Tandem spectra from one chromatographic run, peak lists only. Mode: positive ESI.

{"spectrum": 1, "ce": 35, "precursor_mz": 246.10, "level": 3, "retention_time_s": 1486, "m_z": [87.1274,132.9974,133.9106,227.3848,228.0345,229.1120], "I": [11,457,12,12,138,999]}

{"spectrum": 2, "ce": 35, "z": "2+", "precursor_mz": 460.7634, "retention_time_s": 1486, "m_z": [219.1505,247.0329,337.9878,395.0186,402.7185,403.7076,411.3540,411.9823,443.5189,452.4584,489.3305,542.3974,564.9824,657.4933,658.4257,674.4442,675.5473,677.6009,770.5515,788.5469,804.6199,821.5713], "I": [151,156,243,68,62,61,374,152,138,999,158,75,343,212,68,821,234,65,58,188,70,70]}

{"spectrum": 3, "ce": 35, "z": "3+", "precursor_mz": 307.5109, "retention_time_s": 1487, "m_z": [219.0914,220.2827,247.0023,280.6859,286.5226,289.9688,296.0043,302.0113,329.4636,337.8446,385.9229,387.7751,388.6774,395.1924,402.8105,403.5752,411.3498,411.9922,433.5853,452.5117], "I": [64,10,67,40,16,11,61,16,70,558,14,25,11,25,137,39,999,353,13,26]}

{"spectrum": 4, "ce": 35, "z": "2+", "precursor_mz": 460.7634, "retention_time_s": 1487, "m_z": [219.1523,247.1069,337.9203,394.9940,403.9936,411.5185,412.5567,443.4044,452.3194,453.0179,489.4145,565.0970,657.4820,658.4890,674.4217,675.4848,689.5130,770.6813,788.5119,789.6315,804.4617,821.4966], "I": [206,210,371,70,65,616,67,169,999,386,133,234,213,92,810,286,83,61,183,88,72,68]}

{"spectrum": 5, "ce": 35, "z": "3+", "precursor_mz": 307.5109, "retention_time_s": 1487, "m_z": [219.0455,220.1256,246.9897,248.1175,286.8202,292.5595,295.9893,301.9152,329.4511,337.8289,338.4372,339.3243,388.0402,394.9259,396.5192,402.9985,403.8652,404.5392,411.3311,411.9593,452.4488,489.2424], "I": [72,11,110,14,44,34,87,49,86,544,130,34,41,13,19,184,50,16,999,397,47,17]}

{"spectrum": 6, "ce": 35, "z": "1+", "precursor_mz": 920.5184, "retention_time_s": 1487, "m_z": [432.3926,489.2948,524.4472,542.4199,543.4120,561.4034,642.6054,657.4514,660.4285,671.5081,674.4495,677.4885,679.5274,689.4441,760.7206,770.5668,788.6491,833.3437,885.6474,902.6075,903.5546,911.3222], "I": [45,36,32,65,60,154,24,24,72,21,67,200,39,246,27,635,999,138,77,207,812,34]}

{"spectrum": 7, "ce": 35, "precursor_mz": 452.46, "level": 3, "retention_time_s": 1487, "m_z": [186.2713,219.2212,247.0431,248.0865,336.4156,385.7042,386.3744,387.4006,392.4860,393.8614,394.7617,395.9034,396.7561,402.8296,416.7762,424.4231,430.2431,432.3327,434.9864,438.6500,443.2796,444.3693], "I": [101,555,339,128,95,421,199,145,358,150,315,298,128,999,89,108,145,119,213,348,460,269]}

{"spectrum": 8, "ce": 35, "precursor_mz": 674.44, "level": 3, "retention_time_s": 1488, "m_z": [267.2896,285.1388,315.2678,357.6670,360.4061,408.3079,443.3560,454.2356,471.2853,472.3552,489.5303,507.2861,524.3875,525.2813,529.3671,542.3810,560.6662,622.4456,639.4584,640.0678,656.5121,657.4552], "I": [28,32,27,25,42,38,576,25,33,33,85,146,951,52,34,850,28,156,155,33,107,999]}

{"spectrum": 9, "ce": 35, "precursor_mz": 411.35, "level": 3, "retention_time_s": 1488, "m_z": [119.9465,132.9475,232.0984,240.2888,292.4229,300.7388,309.3535,329.2589,331.7915,336.3204,336.9315,337.7596,338.4158,345.5052,354.1650,360.2859,371.1876,379.6874,388.9252,394.0595,402.9494], "I": [11,26,21,22,18,71,88,14,22,28,14,66,44,31,37,13,15,20,43,97,999]}

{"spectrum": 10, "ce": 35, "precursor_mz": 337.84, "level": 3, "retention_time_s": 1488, "m_z": [129.1491,139.0308,169.1625,186.0746,280.7889,300.2639,306.3647,309.5139,315.2829,320.1905,320.8899,329.2247,330.2130], "I": [103,15,39,182,72,29,14,25,117,220,59,999,30]}

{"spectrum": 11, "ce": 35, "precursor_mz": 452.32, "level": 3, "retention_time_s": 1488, "m_z": [219.0558,247.0607,328.8314,329.9184,339.8658,348.8441,386.1455,391.9680,393.7834,394.5859,395.6195,396.5080,398.0910,402.8451,416.6329,429.5960,434.9424,437.6954,438.5273,443.4100,444.4353,445.1856], "I": [570,672,193,100,113,295,636,100,117,101,191,157,205,603,103,176,166,187,440,999,77,203]}

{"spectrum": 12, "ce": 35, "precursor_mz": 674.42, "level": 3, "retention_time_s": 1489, "m_z": [240.2754,257.9784,297.2502,315.3558,339.1636,357.2993,360.3904,380.2305,386.3183,396.4040,408.3652,443.4117,472.3730,489.2100,507.4548,524.3911,542.4693,605.6349,639.0260,639.7012,656.7689,657.5511], "I": [30,37,23,82,46,30,22,23,50,27,24,221,39,87,72,999,696,23,33,34,168,696]}

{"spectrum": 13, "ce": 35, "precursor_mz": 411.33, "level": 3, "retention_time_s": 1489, "m_z": [205.1374,232.1786,240.2415,292.3476,300.9055,309.4482,329.1389,333.1350,336.4628,337.9185,345.2615,354.3088,354.9935,360.3235,380.2856,388.7617,389.4003,394.0352,402.8995,403.9248], "I": [18,20,13,35,26,115,12,12,60,75,21,48,19,17,18,24,14,88,999,14]}

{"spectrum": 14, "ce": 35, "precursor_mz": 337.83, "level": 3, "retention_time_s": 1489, "m_z": [128.9790,134.0889,186.1119,222.2249,262.6086,280.7483,306.3976,311.8336,314.3010,315.3541,320.2993,329.2444,329.9606], "I": [135,11,164,32,20,110,10,13,40,98,178,999,59]}

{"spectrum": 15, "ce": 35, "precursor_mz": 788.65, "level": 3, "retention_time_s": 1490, "m_z": [414.4953,432.2571,438.2739,467.4160,507.2954,513.4742,524.5110,542.3710,543.2460,561.3535,572.3903,603.4086,642.5560,659.9412,660.5864,689.4656,699.4293,735.5306,752.8926,760.6020,770.5303,771.6551], "I": [15,15,16,32,19,21,95,109,46,56,13,22,35,62,98,106,16,22,14,55,999,14]}

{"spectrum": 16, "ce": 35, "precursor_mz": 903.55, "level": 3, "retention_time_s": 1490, "m_z": [432.3237,472.3813,543.6165,547.4952,561.4951,582.4697,600.3181,639.5829,646.2655,657.5048,676.2696,689.5556,699.7397,770.4922,775.3975,786.5295,788.6200,804.4744,867.5563,868.6308,885.5587,886.6785], "I": [46,57,44,42,95,52,77,64,99,284,91,112,48,118,185,47,306,243,71,59,999,67]}

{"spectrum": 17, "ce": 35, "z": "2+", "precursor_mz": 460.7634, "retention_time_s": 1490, "m_z": [219.0606,244.1793,247.0879,337.8246,395.0533,403.1091,411.3221,411.9563,443.5479,452.4706,489.3555,542.4018,564.9184,657.4803,658.4534,674.4605,675.5504,677.4744,679.4908,689.5652,788.5104,789.5048], "I": [137,58,119,269,60,53,350,143,210,999,120,76,174,210,58,768,200,152,50,56,238,57]}

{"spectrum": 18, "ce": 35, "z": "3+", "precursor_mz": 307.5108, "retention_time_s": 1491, "m_z": [219.1862,247.0341,280.7064,286.7092,292.4190,295.9618,301.9207,329.3635,337.8751,339.4416,387.8691,396.3820,402.7674,403.5203,411.4614,452.3505], "I": [56,55,14,32,28,53,15,61,440,58,65,22,100,59,999,47]}

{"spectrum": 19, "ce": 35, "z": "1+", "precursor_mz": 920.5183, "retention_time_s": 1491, "m_z": [432.2963,436.2844,489.3983,524.4137,542.4167,543.4943,561.4633,592.3956,642.5588,659.4689,660.5404,674.3776,677.5414,679.5253,689.5298,770.6241,788.5738,833.0683,833.8390,885.5065,902.7217,903.5957], "I": [38,46,31,45,63,48,133,101,32,37,110,79,484,118,268,648,999,56,47,109,205,910]}

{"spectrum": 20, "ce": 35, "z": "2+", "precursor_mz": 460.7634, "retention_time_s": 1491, "m_z": [219.1189,244.1813,247.0630,337.9117,404.0491,411.5074,443.5179,452.3054,452.9885,489.3300,565.0118,657.4899,658.3762,674.4296,675.4453,677.4496,678.5085,689.3793,770.5936,788.5230,789.5554,821.5001], "I": [191,109,148,296,75,539,238,999,405,133,108,158,87,762,266,195,61,103,59,248,99,60]}

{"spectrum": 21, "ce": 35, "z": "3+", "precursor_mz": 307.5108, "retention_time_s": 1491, "m_z": [219.1295,247.0735,258.8378,280.8687,286.6045,292.6061,296.1498,301.8958,329.3637,337.9081,339.3904,387.9226,396.2165,396.8908,402.9897,404.0117,411.4992,412.4761,452.5280,489.3724], "I": [60,50,10,14,30,36,80,60,60,433,85,79,26,23,138,34,999,51,79,11]}

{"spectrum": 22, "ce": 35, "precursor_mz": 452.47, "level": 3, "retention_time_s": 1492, "m_z": [219.0629,220.0811,244.1584,247.1290,303.3030,336.4734,343.3028,353.3322,372.3515,379.1802,385.9143,387.0442,394.0974,402.7555,403.4221,417.3760,431.9248,435.4019,438.4989,443.3377,443.9380,444.5477], "I": [648,142,124,999,97,150,99,121,142,247,675,155,175,795,218,197,167,106,774,830,311,235]}

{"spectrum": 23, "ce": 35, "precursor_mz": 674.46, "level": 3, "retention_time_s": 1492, "m_z": [240.3262,267.1296,280.3534,285.1805,315.0916,321.3421,357.5086,414.0420,414.6624,443.3345,471.4716,472.6690,489.3104,507.5003,524.4570,525.1359,542.3874,622.3549,639.6636,656.7189,657.4266,658.3906], "I": [64,39,26,31,37,22,21,42,33,225,31,41,245,43,999,28,992,21,132,197,944,30]}

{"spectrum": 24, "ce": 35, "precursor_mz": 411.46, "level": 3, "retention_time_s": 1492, "m_z": [133.0718,231.9370,292.4030,300.8543,309.3313,333.0690,336.1979,337.8959,345.1938,345.8553,353.3581,354.3841,360.2298,388.9167,394.0464,402.8283,403.4285], "I": [23,14,14,42,133,10,45,85,14,16,15,86,34,55,95,999,279]}

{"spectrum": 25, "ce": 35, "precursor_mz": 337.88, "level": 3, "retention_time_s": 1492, "m_z": [129.0425,132.9807,140.9554,168.9198,185.9892,262.7100,280.7460,281.4195,285.8618,293.3586,309.4144,311.5021,312.2320,315.3072,316.1087,320.3066,321.2217,324.8835,329.1806,329.8533], "I": [61,22,14,25,129,15,24,15,15,19,31,12,14,50,29,165,15,12,999,199]}

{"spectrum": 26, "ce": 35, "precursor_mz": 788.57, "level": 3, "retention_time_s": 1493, "m_z": [333.1995,432.3249,467.4692,485.3706,513.4960,524.4583,531.3079,542.4240,543.5771,561.4119,571.5717,603.4072,641.6417,642.3500,659.5590,660.4409,671.4922,688.1201,689.5243,753.5623,760.7448,770.5359], "I": [15,26,19,36,21,94,44,169,15,29,17,15,14,32,33,90,63,20,93,32,37,999]}

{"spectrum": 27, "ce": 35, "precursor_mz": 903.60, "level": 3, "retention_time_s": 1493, "m_z": [529.1191,542.7811,547.2339,561.5407,600.2823,639.4329,646.5164,657.4570,660.4124,676.6044,689.3742,757.6022,770.5789,775.4906,786.6507,788.6301,804.6686,867.4959,868.6273,869.6239,885.5909,886.5925], "I": [41,50,43,87,50,75,73,254,42,74,86,47,202,137,71,296,305,126,71,40,999,57]}

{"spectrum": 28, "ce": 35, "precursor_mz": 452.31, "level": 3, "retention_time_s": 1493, "m_z": [219.1228,227.1720,244.1699,247.1249,286.2264,301.4307,304.1620,320.9902,336.1159,343.2151,361.4813,362.0920,371.4027,386.2419,392.0294,393.7898,395.2994,402.9652,434.6859,438.4381,443.4862,450.5553], "I": [437,115,163,999,130,143,135,169,342,120,233,170,184,201,292,160,536,938,285,772,801,128]}

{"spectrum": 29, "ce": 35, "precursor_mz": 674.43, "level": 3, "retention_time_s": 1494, "m_z": [240.0630,267.1935,315.0432,319.4005,321.1373,343.3314,357.2078,408.4390,412.4183,414.4394,443.4106,471.5471,489.4179,496.4825,514.6945,524.4525,525.5997,542.3624,622.3776,639.5607,656.7523,657.5328], "I": [56,40,148,59,55,41,51,62,40,49,371,52,169,40,41,843,88,788,75,76,234,999]}

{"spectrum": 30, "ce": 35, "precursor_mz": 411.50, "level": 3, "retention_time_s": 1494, "m_z": [128.9608,132.9904,292.2276,300.7020,309.3068,331.5354,336.3100,337.8539,345.4224,354.3623,360.1256,379.9761,388.9360,393.9569,402.9411,403.9503], "I": [11,16,16,49,74,12,28,57,30,42,24,13,44,133,999,34]}

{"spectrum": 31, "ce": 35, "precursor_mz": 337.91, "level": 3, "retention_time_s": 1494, "m_z": [128.9327,132.7423,167.8522,186.1240,270.2888,281.1422,285.9921,297.0967,311.9177,315.6074,320.3381,321.2387,329.2090,329.8875], "I": [44,20,22,101,19,39,38,19,78,46,296,45,999,218]}

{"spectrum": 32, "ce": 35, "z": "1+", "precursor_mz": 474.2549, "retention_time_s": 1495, "m_z": [201.1188,211.0197,228.0713,229.0203,246.2055,296.0771,297.3054,324.1709,342.1321,345.3515,396.8726,438.1397,439.3148,456.1974,457.3575,458.4269,463.3600,465.9683], "I": [15,35,33,281,999,33,18,238,707,10,17,77,129,728,105,12,10,26]}

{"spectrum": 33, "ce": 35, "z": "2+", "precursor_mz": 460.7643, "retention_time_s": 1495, "m_z": [219.1062,244.1710,247.1237,337.9449,404.1154,411.5243,412.5023,443.4903,452.4463,489.3145,490.3143,507.2847,542.4478,565.2742,657.5133,674.4325,675.4528,677.5206,678.6908,679.4600,788.5306,789.5984], "I": [94,203,111,170,75,305,65,145,999,92,56,54,78,106,174,546,187,309,104,93,185,64]}

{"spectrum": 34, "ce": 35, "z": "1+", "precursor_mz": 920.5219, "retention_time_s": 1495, "m_z": [436.2726,489.5847,543.4622,561.4464,564.4882,592.5187,641.7161,642.6022,659.6837,660.4868,674.5294,677.4892,679.3958,689.4471,770.5295,788.5392,833.0855,833.9592,885.5090,902.7361,903.5481,911.1263], "I": [62,44,80,163,57,166,70,53,120,203,50,999,277,207,595,894,127,54,89,267,859,54]}

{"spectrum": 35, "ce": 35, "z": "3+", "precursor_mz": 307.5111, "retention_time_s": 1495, "m_z": [219.1123,247.0187,249.8191,258.9401,280.7440,286.7611,292.4674,296.1082,301.8667,329.4103,337.8907,339.3884,374.0734,387.9407,396.5478,402.9966,403.8063,411.4652,412.4012,452.5444,453.4450,489.4301], "I": [61,66,20,34,28,41,79,66,49,65,478,174,16,141,114,124,32,999,58,153,13,13]}

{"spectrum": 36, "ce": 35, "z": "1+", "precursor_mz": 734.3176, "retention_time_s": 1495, "m_z": [245.0054,346.2994,358.1540,412.2281,437.2568,439.1786,441.2812,457.0840,475.1778,504.2919,524.3504,534.3400,542.1912,543.3347,552.2579,560.3051,570.1970,588.3361,698.3359,699.4228,716.3559,717.3224], "I": [25,56,135,30,18,21,47,166,133,69,19,48,42,21,172,115,666,999,50,22,144,22]}

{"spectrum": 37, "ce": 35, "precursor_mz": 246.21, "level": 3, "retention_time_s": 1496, "m_z": [86.0347,132.9471,201.1811,228.0778,229.1373], "I": [14,538,14,112,999]}

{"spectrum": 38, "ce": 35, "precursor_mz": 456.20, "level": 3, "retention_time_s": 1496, "m_z": [132.9762,211.0985,228.0561,229.0979,246.1373,296.0616,324.0362,337.5286,341.9702,393.4799,437.7135,438.3480,439.2510], "I": [82,44,45,104,999,16,159,21,22,18,53,217,204]}

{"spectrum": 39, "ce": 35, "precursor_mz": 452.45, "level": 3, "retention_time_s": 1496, "m_z": [219.0246,244.1951,247.1385,263.0260,338.2426,367.4153,377.9872,379.2892,380.1245,386.2064,394.6706,402.8808,403.6432,416.2898,420.7128,429.3895,432.4583,438.1472,438.9194,443.4886,444.3076,445.0582], "I": [184,91,292,55,51,74,56,50,91,68,131,244,69,112,91,48,67,277,61,999,77,86]}

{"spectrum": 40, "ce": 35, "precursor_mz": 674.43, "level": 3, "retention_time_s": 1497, "m_z": [222.3143,240.2973,315.0558,357.5675,360.1549,396.4170,414.3420,443.3118,472.3787,489.4421,495.2979,514.5441,524.4847,529.4672,541.7486,542.4062,558.3138,560.3320,564.9665,639.4909,656.5634,657.4982], "I": [38,86,67,57,50,45,195,331,71,98,52,59,999,36,64,939,58,54,39,276,178,805]}

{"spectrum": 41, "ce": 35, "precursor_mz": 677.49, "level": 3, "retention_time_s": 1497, "m_z": [249.0027,266.2359,355.5574,407.8572,418.4230,436.3367,522.4166,523.2681,532.4752,540.3345,547.0240,549.3538,564.4518,574.4654,575.4956,592.5071,625.4426,641.4360,642.4078,649.4413,659.4263,660.4420], "I": [31,71,41,34,28,112,27,108,40,31,70,144,157,60,54,682,43,155,293,46,549,999]}

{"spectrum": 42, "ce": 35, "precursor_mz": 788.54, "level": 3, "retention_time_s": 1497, "m_z": [339.1199,414.4437,467.4921,513.5547,524.5190,531.3552,542.3007,543.2374,561.4276,590.5510,606.5533,641.4374,642.5760,660.3361,671.4927,689.4560,744.9203,752.4696,753.7484,760.3976,770.5181,771.5157], "I": [21,38,26,51,160,48,92,25,53,51,21,30,75,117,36,51,22,38,51,29,999,37]}

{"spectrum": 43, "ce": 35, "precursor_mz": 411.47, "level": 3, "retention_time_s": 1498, "m_z": [133.0095,186.2812,232.1169,288.3671,300.9478,309.3503,331.5680,333.4176,336.3624,337.7640,338.4769,345.3918,354.1715,354.8798,360.2408,380.0889,385.2366,388.9327,393.8743,394.5719,402.9635,403.9189], "I": [36,13,23,12,40,120,11,13,19,56,23,19,40,14,17,28,12,54,103,41,999,19]}

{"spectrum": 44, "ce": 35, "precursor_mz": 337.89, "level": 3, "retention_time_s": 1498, "m_z": [127.1995,129.0406,132.9390,169.0234,180.9870,186.0983,233.1890,262.8912,280.7462,281.4074,286.5861,292.3987,297.2765,297.9439,299.7115,307.1144,309.3056,311.6938,315.4290,320.5520,329.2007,329.8213], "I": [15,79,44,16,22,81,20,18,11,15,19,11,13,13,18,32,45,46,38,294,999,167]}

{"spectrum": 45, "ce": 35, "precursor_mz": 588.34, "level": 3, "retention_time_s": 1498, "m_z": [326.2235,328.1688,346.1501,358.2490,405.5750,437.2165,441.3499,454.9434,457.0949,459.3347,469.2277,506.2559,523.4800,524.3256,525.1420,526.7591,534.2735,542.0820,543.1943,552.4061,560.1302,570.2811], "I": [43,46,130,169,21,68,54,19,49,50,33,16,25,24,18,30,95,39,17,223,47,999]}

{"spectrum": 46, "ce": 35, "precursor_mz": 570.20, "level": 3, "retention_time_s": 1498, "m_z": [310.2782,326.1984,328.2015,346.1208,358.1068,421.3032,423.4000,437.1320,439.1852,441.0741,457.1953,469.5519,506.0267,509.2946,515.9703,524.4031,525.1934,534.4364,542.1136,542.9439,552.3565,553.6845], "I": [36,44,96,105,56,37,47,41,66,48,519,41,36,49,34,82,58,148,228,43,999,33]}

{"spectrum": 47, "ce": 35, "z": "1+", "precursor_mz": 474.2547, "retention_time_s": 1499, "m_z": [133.0381,183.0259,201.1523,211.0289,228.1338,229.1326,246.0950,296.1672,297.2266,324.1348,342.1554,387.4371,393.2484,396.8477,410.3141,438.1007,439.2167,456.1683,457.1754], "I": [11,12,27,22,28,339,999,31,45,243,742,22,11,20,11,78,129,808,151]}

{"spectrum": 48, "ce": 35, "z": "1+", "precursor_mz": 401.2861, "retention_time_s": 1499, "m_z": [115.9361,130.1017,156.9410,158.0944,175.0563,199.1050,227.0727,252.2267,254.2802,271.2126,288.3620,298.0957,299.1605,341.2778,348.2924,349.3768,355.4185,365.6918,366.3341,367.3861,383.3353,384.3192], "I": [11,12,28,78,967,100,161,15,11,59,38,14,19,15,44,17,13,183,999,17,128,570]}

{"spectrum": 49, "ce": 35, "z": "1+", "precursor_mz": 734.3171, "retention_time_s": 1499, "m_z": [260.1860,326.1259,346.2208,358.1350,412.0609,439.1459,441.2943,447.3920,457.2393,475.2021,504.2672,534.3204,542.1243,552.2409,560.3021,570.2038,588.2456,680.2574,698.1996,699.3259,716.3084,717.4200], "I": [20,21,44,96,24,25,44,20,132,127,66,35,32,151,113,712,999,22,28,25,156,30]}

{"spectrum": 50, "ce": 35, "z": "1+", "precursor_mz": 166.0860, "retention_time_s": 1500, "m_z": [119.9391,147.7537,148.9609], "I": [999,12,99]}

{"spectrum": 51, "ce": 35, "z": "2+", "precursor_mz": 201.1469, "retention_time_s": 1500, "m_z": [85.9970,175.1408,227.0289,288.2410], "I": [148,208,124,999]}

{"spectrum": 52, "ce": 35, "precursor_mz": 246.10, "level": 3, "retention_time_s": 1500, "m_z": [86.0341,133.0149,201.0826,210.9652,228.0744,229.1168], "I": [14,522,33,15,125,999]}

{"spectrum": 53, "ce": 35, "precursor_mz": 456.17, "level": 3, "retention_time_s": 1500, "m_z": [133.0417,211.0382,228.1996,229.1395,246.1880,296.3247,324.1240,326.9385,366.9874,438.2308,439.2828], "I": [144,12,109,212,999,54,149,29,10,546,252]}

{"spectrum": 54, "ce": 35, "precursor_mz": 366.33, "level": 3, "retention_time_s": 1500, "m_z": [114.0038,130.0840,158.0596,206.1249,207.3744,208.2834,209.2963,213.3210,235.4395,252.0667,263.2773,280.3248,288.1754,305.2856,306.3278,307.3621,322.3330,331.3412,338.4171,348.2887,349.2882], "I": [34,15,16,20,13,35,19,25,11,41,21,14,91,632,999,26,407,33,44,567,288]}

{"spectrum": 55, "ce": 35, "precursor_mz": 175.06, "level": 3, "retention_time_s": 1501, "m_z": [60.0023,69.7765,71.5751,111.9573,113.9690,115.0621,115.9578,130.0091,140.0945,157.0187,158.0928], "I": [130,19,10,37,11,30,384,302,89,999,977]}

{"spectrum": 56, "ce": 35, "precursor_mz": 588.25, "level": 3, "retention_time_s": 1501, "m_z": [215.0450,298.2267,326.3392,328.0855,340.0424,344.1005,346.2239,358.0410,374.1530,410.9583,423.2402,437.2538,441.1715,455.1259,457.2775,468.8854,534.4634,542.1058,552.3278,560.3290,570.2494,571.4021], "I": [32,26,31,30,25,24,240,235,27,22,29,33,57,75,114,30,82,50,369,114,999,23]}

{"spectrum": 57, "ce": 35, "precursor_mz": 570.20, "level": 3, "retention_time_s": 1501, "m_z": [241.3114,245.1391,310.2870,326.0828,328.0586,346.3014,356.1919,358.1547,402.0006,410.9116,423.2476,437.0650,439.2829,441.2521,450.8943,457.0831,507.9193,524.5516,525.3184,534.2526,542.3488,552.2618], "I": [44,85,38,48,119,84,44,175,47,43,63,31,38,119,28,199,51,65,81,232,187,999]}

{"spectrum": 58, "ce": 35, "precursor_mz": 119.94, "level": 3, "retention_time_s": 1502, "m_z": [90.9811,92.9835,102.8038], "I": [197,999,425]}

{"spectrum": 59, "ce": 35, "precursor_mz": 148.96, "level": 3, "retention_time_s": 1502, "m_z": [130.9127], "I": [999]}

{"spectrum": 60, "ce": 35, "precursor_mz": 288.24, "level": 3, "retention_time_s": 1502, "m_z": [114.9538,140.0401,156.0169,157.1663,158.0988,175.0995,182.9995,225.1497,228.2513,229.1558,242.2816,253.2325,254.1562,270.1763,271.2191], "I": [10,10,103,118,54,423,18,14,98,191,17,180,26,271,999]}

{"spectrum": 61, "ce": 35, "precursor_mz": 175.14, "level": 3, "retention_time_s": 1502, "m_z": [59.7852,70.0578,97.2069,111.9960,112.7139,115.8528,129.9949,140.0302,157.0467,158.0856], "I": [97,13,14,32,15,295,460,80,999,880]}

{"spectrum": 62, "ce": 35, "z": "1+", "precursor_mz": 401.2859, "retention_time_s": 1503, "m_z": [130.1542,155.9089,158.0576,175.0556,199.1799,226.9812,270.6971,282.1857,298.2225,299.3098,348.4018,349.3143,365.2670,366.3326,367.4076,383.2861,384.2927,393.1489], "I": [21,17,59,824,67,140,21,10,11,10,21,22,74,999,22,85,437,11]}

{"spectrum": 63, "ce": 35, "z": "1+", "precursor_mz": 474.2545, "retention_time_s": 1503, "m_z": [201.1390,211.0031,229.1765,246.1017,295.9819,297.1957,314.1932,324.1364,342.1767,387.3220,388.0013,393.2488,396.8403,438.1680,439.2560,456.2024,457.3130,462.0683,465.8004], "I": [19,18,320,999,37,43,23,251,801,49,10,15,14,100,128,804,115,10,20]}

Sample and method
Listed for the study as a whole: food metagenome, blank sample
Instrument: LTQ-FT (Thermo Fisher Scientific)
This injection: food: Cheeses (processed); organism: food metagenome
Study: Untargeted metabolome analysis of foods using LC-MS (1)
